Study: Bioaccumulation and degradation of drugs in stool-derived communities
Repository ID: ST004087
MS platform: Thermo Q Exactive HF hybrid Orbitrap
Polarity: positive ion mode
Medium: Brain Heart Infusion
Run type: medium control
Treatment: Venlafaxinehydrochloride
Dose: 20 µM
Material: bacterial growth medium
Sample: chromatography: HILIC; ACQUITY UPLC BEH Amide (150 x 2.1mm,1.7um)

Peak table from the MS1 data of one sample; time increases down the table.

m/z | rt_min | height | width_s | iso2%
391.182 | 2.82 | 8.6e5 | 3 | -
74.024 | 2.82 | 7.7e5 | 5 | -
299.100 | 2.82 | 7.5e5 | 2 | -
504.230 | 2.82 | 7.0e5 | 4 | -
343.161 | 2.82 | 5.7e5 | 2 | -
631.323 | 2.82 | 4.6e6 | 2 | -
385.129 | 2.82 | 3.4e6 | 2 | -
151.079 | 2.82 | 2.7e6 | 2 | -
620.277 | 2.82 | 2.5e6 | 2 | -
275.125 | 2.82 | 2.2e6 | 2 | -
436.240 | 2.82 | 1.5e6 | 2 | -
248.124 | 2.82 | 1.5e6 | 3 | -
393.224 | 2.82 | 1.2e6 | 2 | -
155.043 | 2.82 | 1.0e6 | 2 | -
387.199 | 2.82 | 1.0e6 | 2 | -
460.313 | 2.82 | 9.1e5 | 5 | -
448.183 | 2.82 | 8.9e5 | 1 | -
370.208 | 2.82 | 8.6e5 | 5 | -
134.058 | 2.82 | 8.6e5 | 2 | -
131.034 | 2.82 | 8.4e5 | 2 | -
150.076 | 2.82 | 8.3e5 | 2 | -
65.048 | 2.82 | 8.1e5 | 3 | -
395.229 | 2.82 | 7.8e5 | 2 | -
70.029 | 2.82 | 7.5e5 | 2 | -
147.557 | 2.82 | 6.7e5 | 1 | -
239.150 | 2.82 | 6.6e5 | 3 | -
148.566 | 2.82 | 6.2e5 | 2 | -
352.198 | 2.82 | 5.8e5 | 1 | -
647.361 | 2.82 | 5.8e5 | 1 | -
156.077 | 2.82 | 5.3e5 | 4 | -
499.324 | 2.82 | 4.2e5 | 5 | -
480.257 | 2.82 | 4.0e5 | 4 | -
235.119 | 2.82 | 3.8e5 | 4 | -
359.240 | 2.83 | 4.4e6 | 4 | -
188.176 | 2.83 | 4.3e6 | 2 | -
389.251 | 2.83 | 3.3e6 | 2 | -
201.087 | 2.83 | 2.6e6 | 2 | -
678.321 | 2.83 | 2.5e6 | 2 | -
283.650 | 2.83 | 2.4e6 | 2 | -
428.287 | 2.83 | 1.6e6 | 4 | -
